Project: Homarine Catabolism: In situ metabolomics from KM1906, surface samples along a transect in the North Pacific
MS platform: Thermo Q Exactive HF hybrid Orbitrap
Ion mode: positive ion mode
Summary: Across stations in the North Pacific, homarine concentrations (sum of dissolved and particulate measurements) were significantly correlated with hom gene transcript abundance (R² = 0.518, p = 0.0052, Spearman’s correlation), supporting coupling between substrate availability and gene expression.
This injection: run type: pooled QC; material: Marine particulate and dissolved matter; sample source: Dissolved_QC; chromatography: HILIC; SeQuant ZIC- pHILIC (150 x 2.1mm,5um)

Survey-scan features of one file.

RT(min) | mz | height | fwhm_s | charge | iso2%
2.87 | 137.108 | 2.0e4 | 20 | - | -
2.88 | 360.181 | 2.0e4 | 51 | - | -
2.92 | 536.166 | 2.6e4 | 37 | 1 | -
2.92 | 176.043 | 1.7e4 | 14 | - | -
2.92 | 152.128 | 1.7e4 | 68 | - | -
2.93 | 131.076 | 7.7e4 | 18 | - | -
2.93 | 144.081 | 3.0e4 | 13 | - | -
2.93 | 97.051 | 2.9e4 | 8 | - | -
2.93 | 101.060 | 2.4e4 | 53 | - | -
2.93 | 356.280 | 1.8e4 | 22 | - | -
2.93 | 155.107 | 1.8e4 | 10 | - | -
2.95 | 216.066 | 8.1e4 | 32 | - | -
2.95 | 294.952 | 8.1e4 | 164 | - | -
2.95 | 96.056 | 5.6e4 | 12 | - | -
2.95 | 216.095 | 4.5e4 | 42 | - | -
2.95 | 107.061 | 3.6e4 | 16 | - | -
2.95 | 155.045 | 3.4e4 | 22 | - | -
2.95 | 70.041 | 2.7e4 | 13 | - | -
2.95 | 176.071 | 2.1e4 | 56 | - | -
2.95 | 469.115 | 1.8e4 | 23 | - | -
2.96 | 400.888 | 5.7e4 | 126 | - | -
2.96 | 155.082 | 1.8e4 | 25 | - | -
2.98 | 335.979 | 4.0e4 | 37 | - | -
2.98 | 84.081 | 3.2e4 | 13 | - | -
2.98 | 478.866 | 2.5e4 | 54 | - | -
2.98 | 467.120 | 2.5e4 | 48 | - | -
2.98 | 225.135 | 2.3e4 | 10 | - | -
2.98 | 191.013 | 2.3e4 | 21 | - | -
2.98 | 126.066 | 2.0e4 | 29 | - | -
2.99 | 250.051 | 3.8e4 | 44 | - | -
2.99 | 186.186 | 3.0e4 | 50 | - | -
2.99 | 153.058 | 2.5e4 | 20 | - | -
3.02 | 233.186 | 2.4e4 | 29 | - | -
3.02 | 191.053 | 2.0e4 | 55 | - | -
3.02 | 160.133 | 1.9e4 | 57 | - | -
3.04 | 124.112 | 2.1e4 | 45 | - | -
3.05 | 148.051 | 2.5e4 | 31 | - | -
3.05 | 131.090 | 2.3e4 | 36 | - | -
3.05 | 114.105 | 2.2e4 | 154 | - | -
3.05 | 344.076 | 2.0e4 | 47 | - | -
3.05 | 280.046 | 1.9e4 | 18 | - | -
3.05 | 709.516 | 1.9e4 | 53 | - | -
3.05 | 125.082 | 1.8e4 | 35 | - | -
3.07 | 235.081 | 3.1e4 | 51 | - | -
3.07 | 158.137 | 2.6e4 | 23 | - | -
3.07 | 193.095 | 2.0e4 | 45 | - | -
3.07 | 100.040 | 1.9e4 | 24 | - | -
3.10 | 122.060 | 2.8e4 | 33 | - | -
3.10 | 136.062 | 2.4e4 | 19 | - | -
3.10 | 399.891 | 1.8e4 | 12 | - | -
3.10 | 227.201 | 1.8e4 | 11 | - | -
3.10 | 197.022 | 1.8e4 | 23 | - | -
3.10 | 425.267 | 1.7e4 | 10 | - | -
3.12 | 162.055 | 5.5e4 | 24 | - | -
3.12 | 208.170 | 1.7e4 | 7 | - | -
3.12 | 340.349 | 1.7e4 | 20 | - | -
3.13 | 227.291 | 1.9e4 | 21 | - | -
3.16 | 428.276 | 1.7e4 | 7 | - | -
3.16 | 322.910 | 1.7e4 | 11 | - | -
3.18 | 193.134 | 2.0e4 | 48 | - | -
3.19 | 88.051 | 2.6e4 | 32 | - | -
3.19 | 148.112 | 2.4e4 | 25 | - | -
3.19 | 174.066 | 2.2e4 | 14 | - | -
3.21 | 184.181 | 7.4e4 | 305 | - | -
3.21 | 218.212 | 1.9e4 | 24 | - | -
3.23 | 256.059 | 2.0e4 | 40 | - | -
3.23 | 228.123 | 1.9e4 | 16 | - | -
3.24 | 133.064 | 1.7e4 | 13 | - | -
3.26 | 95.019 | 1.8e4 | 40 | - | -
3.27 | 141.066 | 1.7e4 | 34 | - | -
3.29 | 156.045 | 2.2e4 | 32 | - | -
3.30 | 151.050 | 2.7e4 | 23 | - | -
3.30 | 171.056 | 1.8e4 | 18 | - | -
3.32 | 153.066 | 2.1e4 | 48 | - | -
3.32 | 360.181 | 2.1e4 | 13 | - | -
3.32 | 208.170 | 1.8e4 | 30 | - | -
3.40 | 135.055 | 9.0e4 | 7 | - | -
3.40 | 121.053 | 2.3e4 | 25 | - | -
3.40 | 208.108 | 1.9e4 | 24 | - | -
3.40 | 319.055 | 1.7e4 | 5 | - | -
3.43 | 153.077 | 1.7e4 | 29 | - | -
3.44 | 186.066 | 3.5e4 | 42 | - | -
3.46 | 179.064 | 2.2e4 | 85 | - | -
3.51 | 104.037 | 2.0e4 | 39 | - | -
3.54 | 130.006 | 2.7e4 | 21 | - | -
3.54 | 304.176 | 1.7e4 | 9 | - | -
3.55 | 150.113 | 6.5e4 | 21 | - | -
3.55 | 126.055 | 4.0e4 | 17 | - | -
3.55 | 236.952 | 3.5e4 | 19 | - | -
3.55 | 411.110 | 2.6e4 | 26 | - | -
3.55 | 246.134 | 1.8e4 | 29 | - | -
3.55 | 399.395 | 1.7e4 | 29 | - | -
3.57 | 173.071 | 5.9e4 | 32 | - | -
3.57 | 164.034 | 3.4e4 | 55 | - | -
3.57 | 288.113 | 2.3e4 | 46 | - | -
3.57 | 123.041 | 1.8e4 | 36 | - | -
3.60 | 185.092 | 2.3e4 | 21 | - | -
3.61 | 175.050 | 3.7e4 | 52 | - | -
3.61 | 89.060 | 1.9e4 | 76 | - | -
3.63 | 366.052 | 3.7e4 | 19 | - | -
